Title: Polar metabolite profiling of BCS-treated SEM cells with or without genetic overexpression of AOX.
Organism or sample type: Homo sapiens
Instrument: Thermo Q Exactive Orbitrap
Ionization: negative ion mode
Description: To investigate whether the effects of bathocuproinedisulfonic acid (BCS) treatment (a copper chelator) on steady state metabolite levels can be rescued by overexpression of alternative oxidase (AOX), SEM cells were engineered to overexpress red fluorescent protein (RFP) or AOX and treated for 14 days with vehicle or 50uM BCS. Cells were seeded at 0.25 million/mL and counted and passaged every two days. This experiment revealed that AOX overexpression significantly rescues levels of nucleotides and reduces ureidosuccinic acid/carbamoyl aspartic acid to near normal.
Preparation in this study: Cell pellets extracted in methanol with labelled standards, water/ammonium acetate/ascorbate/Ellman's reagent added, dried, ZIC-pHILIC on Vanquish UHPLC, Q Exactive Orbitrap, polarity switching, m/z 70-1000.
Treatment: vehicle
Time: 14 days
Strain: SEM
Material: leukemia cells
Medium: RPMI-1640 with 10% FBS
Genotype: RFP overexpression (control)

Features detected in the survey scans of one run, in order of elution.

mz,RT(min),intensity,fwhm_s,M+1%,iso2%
365.035,6.03,4.1e5,20,-,-
131.023,6.03,1.6e5,19,-,-
185.118,6.03,1.4e5,9,-,-
209.002,6.03,1.3e5,12,-,-
161.046,6.03,1.0e5,6,-,-
354.011,6.03,9.2e4,7,-,-
365.055,6.03,9.0e4,18,-,-
480.071,6.03,8.8e4,10,-,-
197.913,6.03,8.2e4,7,-,-
427.940,6.03,7.1e4,4,-,-
90.750,6.03,6.4e4,9,-,-
539.012,6.05,1.4e5,28,-,-
564.022,6.05,1.1e5,30,-,-
390.036,6.05,1.1e6,24,-,-
83.014,6.05,7.5e5,30,-,-
373.022,6.05,4.5e5,11,-,-
127.004,6.05,2.7e5,21,-,-
384.050,6.05,2.7e5,6,-,-
274.997,6.05,2.3e5,7,-,-
527.043,6.05,2.1e5,24,-,-
228.993,6.05,2.0e5,11,-,-
118.014,6.05,1.9e5,21,-,-
158.127,6.05,1.8e5,120,-,-
415.010,6.05,1.6e5,18,-,-
422.003,6.05,1.4e5,21,-,-
407.028,6.05,1.2e5,24,-,-
169.016,6.05,7.8e4,7,-,-
287.006,6.05,7.1e4,7,-,-
558.024,6.05,6.8e4,31,-,-
384.098,6.05,6.5e4,3,-,-
244.007,6.05,6.3e4,13,-,-
115.004,6.08,3.7e5,21,-,-
390.049,6.08,2.9e5,31,-,-
124.988,6.08,2.0e5,19,-,-
781.955,6.08,1.8e5,9,-,-
418.044,6.08,1.4e5,15,-,-
573.031,6.08,1.4e5,31,-,-
205.035,6.08,1.1e5,18,-,-
608.975,6.08,1.1e5,13,-,-
256.046,6.08,1.1e5,4,-,-
200.174,6.08,1.0e5,12,-,-
133.014,6.08,1.0e5,6,-,-
372.026,6.08,8.3e4,13,-,-
487.021,6.08,7.7e4,9,-,-
287.922,6.08,6.8e4,10,-,-
517.212,6.08,6.2e4,12,-,-
321.046,6.10,1.2e5,22,-,-
382.063,6.10,7.4e4,9,-,-
165.041,6.10,1.0e6,44,-,-
87.009,6.10,1.0e6,19,-,-
130.023,6.10,9.2e5,34,-,-
364.052,6.10,5.6e5,14,-,-
226.996,6.10,4.8e5,24,-,-
401.057,6.10,3.8e5,19,-,-
131.091,6.10,2.8e5,15,-,-
208.986,6.10,2.8e5,24,-,-
84.332,6.10,2.5e5,9,-,-
80.780,6.10,1.9e5,12,-,-
744.988,6.10,1.6e5,10,-,-
509.033,6.10,1.3e5,27,-,-
294.179,6.10,1.1e5,18,-,-
222.982,6.10,1.0e5,5,-,-
381.078,6.10,8.7e4,5,-,-
198.060,6.10,8.3e4,30,-,-
813.926,6.10,7.6e4,9,-,-
528.047,6.10,6.2e4,4,-,-
405.048,6.10,5.9e4,12,-,-
780.952,6.13,3.6e5,54,-,-
408.046,6.13,3.6e5,25,-,-
100.012,6.13,1.8e5,24,-,-
563.007,6.13,1.5e5,41,-,-
135.945,6.13,1.5e5,6,-,-
172.025,6.13,1.4e5,9,-,-
350.004,6.13,1.4e5,57,-,-
199.098,6.13,9.2e4,9,-,-
288.041,6.13,8.7e4,13,-,-
275.131,6.13,7.7e4,8,-,-
583.062,6.13,7.5e4,7,-,-
411.048,6.13,6.9e4,7,-,-
419.068,6.13,6.1e4,12,-,-
263.041,6.13,5.4e4,15,-,-
119.035,6.15,9.3e4,10,-,-
142.015,6.15,8.7e4,7,-,-
94.996,6.15,7.6e4,15,-,-
581.000,6.15,6.4e4,4,-,-
289.037,6.17,3.2e5,25,-,-
557.023,6.17,2.8e5,40,-,-
123.999,6.18,8.5e5,24,-,-
426.937,6.18,7.8e5,3,-,-
408.059,6.18,3.7e5,7,-,-
231.990,6.18,3.2e5,4,-,-
230.990,6.18,3.2e5,3,-,-
427.054,6.18,3.0e5,12,-,-
395.170,6.18,2.8e5,9,-,-
232.974,6.18,2.7e5,4,-,-
395.008,6.18,2.0e5,9,-,-
425.003,6.18,1.9e5,4,-,-
170.995,6.18,1.5e5,9,-,-
199.022,6.18,1.4e5,28,-,-
154.963,6.18,1.2e5,6,-,-
216.030,6.18,1.1e5,10,-,-
201.981,6.18,1.0e5,16,-,-
265.148,6.18,1.0e5,6,-,-
229.958,6.18,9.9e4,6,-,-
352.971,6.18,8.9e4,4,-,-
389.052,6.18,8.3e4,13,-,-
349.014,6.18,8.2e4,49,-,-
307.047,6.18,7.6e4,7,-,-
428.934,6.18,6.8e4,7,-,-
608.975,6.18,6.7e4,16,-,-
123.009,6.20,3.2e5,54,-,-
148.033,6.20,2.7e5,25,-,-
144.002,6.20,2.4e5,12,-,-
198.986,6.20,1.7e5,15,-,-
197.979,6.20,1.5e5,6,-,-
394.758,6.20,1.2e5,7,-,-
117.056,6.20,9.1e4,19,-,-
118.030,6.20,8.8e4,7,-,-
291.160,6.20,6.6e4,10,-,-
362.946,6.22,1.6e5,54,-,-
352.015,6.22,6.1e5,64,-,-
129.092,6.22,3.8e5,140,-,-
100.004,6.22,8.8e4,6,-,-
103.004,6.22,8.7e4,9,-,-
320.007,6.22,6.2e4,9,-,-
239.140,6.22,5.9e4,6,-,-
556.024,6.24,8.6e5,34,-,-
84.332,6.25,1.8e5,9,-,-
141.092,6.25,1.2e5,10,-,-
172.025,6.25,1.1e5,9,-,-
233.015,6.25,9.8e4,9,-,-
220.007,6.25,8.4e4,18,-,-
423.059,6.25,7.7e4,9,-,-
469.010,6.25,6.5e4,7,-,-
458.981,6.25,6.3e4,16,-,-
400.947,6.25,5.9e4,10,-,-
362.956,6.27,1.5e5,15,-,-
277.943,6.27,7.6e4,12,-,-
334.983,6.27,6.0e4,13,-,-
217.020,6.27,1.0e6,58,-,-
274.997,6.27,2.5e5,18,-,-
261.010,6.27,2.1e5,49,-,-
209.003,6.27,1.6e5,53,-,-
137.024,6.27,1.2e5,93,-,-
201.113,6.27,1.1e5,28,-,-
291.008,6.27,1.1e5,10,-,-
153.990,6.27,1.1e5,6,-,-
385.978,6.27,9.7e4,30,-,-
200.010,6.27,8.9e4,21,-,-
394.753,6.27,8.6e4,9,-,-
86.033,6.27,8.6e4,6,-,-
116.983,6.27,8.4e4,12,-,-
155.071,6.27,7.0e4,6,-,-
84.444,6.27,6.4e4,12,-,-
231.012,6.27,5.7e4,6,-,-
277.018,6.30,3.6e5,43,-,-
108.003,6.30,2.2e5,12,-,-
782.950,6.30,1.3e5,13,-,-
159.066,6.30,1.0e5,18,-,-
199.134,6.30,9.9e4,120,-,-
156.001,6.30,8.7e4,7,-,-
248.002,6.30,8.5e4,28,-,-
156.996,6.30,8.3e4,9,-,-
133.014,6.30,7.8e4,6,-,-
154.047,6.30,7.3e4,25,-,-
231.982,6.30,7.2e4,6,-,-
389.017,6.30,7.2e4,3,-,-
109.040,6.30,6.7e4,6,-,-
317.043,6.32,7.2e4,7,-,-
80.780,6.32,3.1e5,33,-,-
241.217,6.32,1.6e5,33,-,-
80.891,6.32,1.0e5,7,-,-
185.969,6.32,9.5e4,9,-,-
113.024,6.32,9.2e4,7,-,-
173.005,6.32,8.3e4,6,-,-
353.017,6.32,8.0e4,27,-,-
119.035,6.32,7.2e4,21,-,-
440.970,6.32,6.4e4,7,-,-
261.062,6.32,6.3e4,4,-,-
459.905,6.32,6.1e4,50,-,-
535.028,6.32,5.8e4,12,-,-
154.058,6.35,6.8e5,19,-,-
203.083,6.35,4.9e5,16,16,-
316.040,6.35,3.5e5,53,-,-
148.044,6.35,2.9e5,19,-,-
561.987,6.35,1.3e5,30,-,-
749.983,6.35,1.2e5,13,67,-
164.035,6.35,7.9e4,10,-,-
232.007,6.35,7.8e4,7,-,-
90.750,6.35,7.4e4,33,-,-
142.014,6.35,6.0e4,7,-,-
363.017,6.37,2.4e5,9,-,-
781.954,6.37,1.4e5,34,-,-
394.761,6.37,1.0e5,7,-,-
155.071,6.37,8.2e4,18,-,-
187.022,6.40,3.4e5,46,-,-
177.092,6.40,1.1e5,6,-,-
193.024,6.40,1.0e5,16,-,-
197.914,6.40,7.2e4,19,-,-
334.855,6.40,6.2e4,12,-,-
626.955,6.40,5.7e4,15,-,-
363.030,6.42,1.6e5,43,-,-
275.037,6.42,1.1e5,42,-,-
335.050,6.42,8.8e4,51,-,-
748.980,6.42,3.4e5,36,-,-
198.986,6.42,1.5e5,27,-,-
197.977,6.42,1.5e5,6,-,-
279.233,6.42,7.2e4,10,-,-
335.180,6.42,6.2e4,22,-,-
351.979,6.42,5.5e4,5,-,-
338.015,6.45,3.0e5,63,-,-
216.030,6.45,1.3e5,19,-,-
577.003,6.45,1.2e5,26,-,-
141.092,6.45,9.9e4,18,-,-
152.035,6.45,7.6e4,18,-,-
289.029,6.45,5.4e4,6,-,-
171.103,6.47,3.8e5,143,-,-
384.975,6.47,3.7e5,53,-,-
154.981,6.47,1.2e5,16,-,-
250.145,6.47,1.1e5,96,-,-
129.030,6.47,1.1e5,23,-,-
118.030,6.47,7.8e4,10,-,-
155.108,6.47,7.0e4,9,-,-
239.129,6.47,6.3e4,12,-,-
135.945,6.47,6.0e4,9,-,-
126.020,6.47,5.4e4,6,-,-
362.969,6.50,1.8e5,12,-,-
229.986,6.52,1.1e6,3,-,-
260.993,6.52,6.5e5,3,-,-
276.987,6.52,5.8e5,3,-,-
275.979,6.52,3.5e5,4,-,-
273.976,6.52,2.9e5,4,-,-
261.980,6.52,2.2e5,4,-,-
303.974,6.52,2.1e5,4,-,-
151.981,6.52,1.9e5,4,-,-
231.989,6.52,1.4e5,6,-,-
218.023,6.52,1.2e5,13,-,-
813.925,6.52,1.2e5,6,-,-
154.984,6.52,9.3e4,7,-,-
171.987,6.52,8.8e4,9,-,-
782.950,6.52,7.8e4,20,-,-
113.024,6.52,7.5e4,6,-,-
262.988,6.52,7.4e4,6,-,-
200.019,6.52,7.3e4,8,-,-
428.934,6.52,6.9e4,12,-,-
406.044,6.52,6.4e4,12,-,-
167.988,6.52,6.2e4,9,-,-
233.036,6.52,5.9e4,9,-,-
389.018,6.52,5.7e4,27,-,-
309.171,6.52,5.6e4,23,-,-
400.949,6.54,5.6e4,18,-,-
121.029,6.55,1.0e6,52,-,-
154.996,6.55,1.0e5,19,-,-
172.025,6.55,9.8e4,16,-,-
116.080,6.55,7.4e4,9,-,-
233.015,6.55,7.0e4,8,-,-
362.812,6.55,6.4e4,13,-,-
138.014,6.55,6.3e4,10,-,-
554.008,6.57,2.8e5,24,-,-
699.021,6.57,1.7e5,40,-,-
394.987,6.57,1.4e5,23,-,-
80.891,6.57,8.6e4,21,-,-
111.020,6.57,6.9e4,15,-,-
425.988,6.60,3.1e5,24,-,-
770.962,6.60,1.4e5,33,-,-
749.983,6.60,1.0e5,8,-,-
159.103,6.60,8.0e4,24,-,-
275.134,6.60,7.3e4,16,-,-
116.983,6.60,7.3e4,20,-,-
127.040,6.60,6.4e4,8,-,-
99.045,6.60,6.1e4,11,-,-
198.061,6.60,6.0e4,32,-,-
86.025,6.60,6.0e4,8,-,-
159.015,6.60,5.9e4,6,-,-
118.014,6.60,5.8e4,29,-,-
247.026,6.60,5.6e4,6,-,-
553.003,6.62,1.1e6,36,-,-
197.977,6.62,1.3e5,38,-,-
200.174,6.62,6.7e4,11,-,-
135.045,6.62,6.4e4,12,-,-
122.007,6.62,6.4e4,12,-,-
317.043,6.62,6.2e4,14,-,-
173.118,6.62,6.2e4,44,-,-
95.014,6.62,5.6e4,12,-,-
205.035,6.62,5.6e4,6,-,-
518.016,6.64,5.5e4,27,-,-
288.034,6.65,7.3e4,9,-,-
426.992,6.65,6.7e4,19,-,-
96.009,6.65,6.3e4,17,-,-
204.012,6.65,5.8e4,6,-,-
426.071,6.67,1.6e5,5,-,-
303.045,6.67,8.8e4,31,-,-
334.975,6.67,8.3e4,54,-,-
407.062,6.67,5.8e4,14,-,-
169.087,6.67,1.6e5,56,-,-
715.015,6.67,1.3e5,37,-,-
750.980,6.67,9.5e4,11,-,-
802.933,6.67,9.2e4,21,-,-
159.066,6.67,9.0e4,35,-,-
229.959,6.67,8.3e4,6,-,-
354.011,6.67,7.0e4,11,-,-
117.056,6.67,6.9e4,9,-,-
730.997,6.67,6.3e4,11,-,-
386.973,6.67,6.2e4,8,-,-
440.970,6.67,6.1e4,17,-,-
235.034,6.67,5.9e4,6,-,-
371.974,6.67,5.7e4,11,-,-
154.087,6.67,5.7e4,8,-,-
293.997,6.70,5.5e4,18,-,-
121.029,6.72,1.0e6,8,-,-
112.988,6.72,6.0e5,9,-,-
118.030,6.72,8.3e4,32,-,-
255.019,6.72,7.8e4,9,-,-
211.134,6.72,6.6e4,24,-,-
185.987,6.72,5.9e4,11,-,-
172.958,6.75,1.2e5,6,-,-
200.986,6.75,7.7e4,23,-,-
574.082,6.75,5.4e4,26,-,-
154.003,6.77,6.4e4,15,-,-
721.002,6.80,1.5e5,21,-,-
334.984,6.82,5.9e4,39,-,-
127.040,6.82,6.2e4,23,-,-
812.923,6.85,1.8e5,6,-,-
118.041,6.85,1.1e5,57,-,-
153.992,6.85,9.2e4,9,-,-
159.015,6.85,7.2e4,18,-,-
535.029,6.85,7.0e4,26,-,-
269.212,6.85,6.2e4,30,-,-
140.024,6.85,5.4e4,17,-,-
172.025,6.88,7.8e4,21,-,-
117.056,6.88,5.6e4,17,-,-
213.150,6.88,5.6e4,23,-,-
122.025,6.90,2.2e5,8,-,-
208.986,6.90,8.8e4,26,-,-
111.020,6.90,7.5e4,26,-,-
199.098,6.90,7.0e4,23,-,-
132.982,6.90,6.6e4,17,-,-
163.076,6.90,5.5e4,23,-,-
254.015,6.93,9.0e5,45,-,-
236.005,6.93,2.2e5,35,-,-
134.025,6.93,6.9e4,30,-,-
205.035,6.93,5.8e4,15,-,-
121.029,6.95,1.0e6,9,-,-
138.986,6.95,7.4e5,6,-,-
260.992,6.95,4.5e5,3,-,-
229.986,6.95,4.4e5,3,12,-
276.987,6.95,3.2e5,3,-,-
812.922,6.95,2.5e5,5,-,-
350.975,6.95,2.4e5,3,-,-
98.743,6.95,1.4e5,5,-,-
332.062,6.95,1.4e5,5,-,-
395.172,6.95,1.4e5,5,-,-
275.979,6.95,1.3e5,5,-,-
273.976,6.95,1.2e5,5,-,-
330.047,6.95,1.1e5,3,-,-
261.980,6.95,8.4e4,5,-,-
185.969,6.95,6.1e4,17,-,-
143.035,6.95,5.8e4,20,-,-
608.975,6.95,5.4e4,18,-,-
172.142,6.98,7.3e4,15,-,-
181.012,6.98,5.9e4,9,-,-
365.036,7.00,1.0e6,23,17,-
228.993,7.00,1.2e5,19,-,-
124.988,7.00,9.3e4,27,-,-
390.981,7.00,6.2e4,32,-,-
234.976,7.00,5.5e4,5,-,-
173.017,7.00,5.5e4,8,-,-
347.026,7.03,6.5e5,15,14,-
356.999,7.03,2.7e5,26,17,-
364.052,7.03,1.5e5,15,-,-
141.017,7.03,1.2e5,17,-,-
138.986,7.05,7.3e5,8,-,-
260.992,7.05,4.9e5,3,15,-
115.040,7.05,4.0e5,143,-,-
276.987,7.05,3.7e5,3,-,-
229.986,7.05,3.4e5,3,-,-
350.976,7.05,2.4e5,3,-,-
122.025,7.05,2.3e5,74,-,-
584.976,7.05,2.1e5,3,-,-
395.173,7.05,1.6e5,5,-,-
98.743,7.05,1.5e5,8,-,-
273.976,7.05,1.1e5,6,-,-
275.979,7.05,1.0e5,2,-,-
463.012,7.05,7.7e4,8,-,-
131.071,7.05,7.3e4,41,-,-
261.980,7.05,6.8e4,3,-,-
159.103,7.05,6.4e4,12,-,-
429.051,7.05,5.8e4,49,-,-
320.062,7.08,7.5e5,5,9,-
174.012,7.08,5.8e5,29,17,-
201.025,7.08,5.4e5,23,-,-
355.052,7.08,5.0e5,5,11,-
302.052,7.08,4.8e5,7,15,-
163.025,7.08,4.4e5,15,-,-
337.041,7.08,1.9e5,5,-,-
100.004,7.08,8.9e4,18,-,-
203.023,7.08,7.2e4,14,-,-
217.083,7.08,6.9e4,6,-,-
189.004,7.10,5.0e5,44,-,-
323.062,7.10,4.6e5,11,-,-
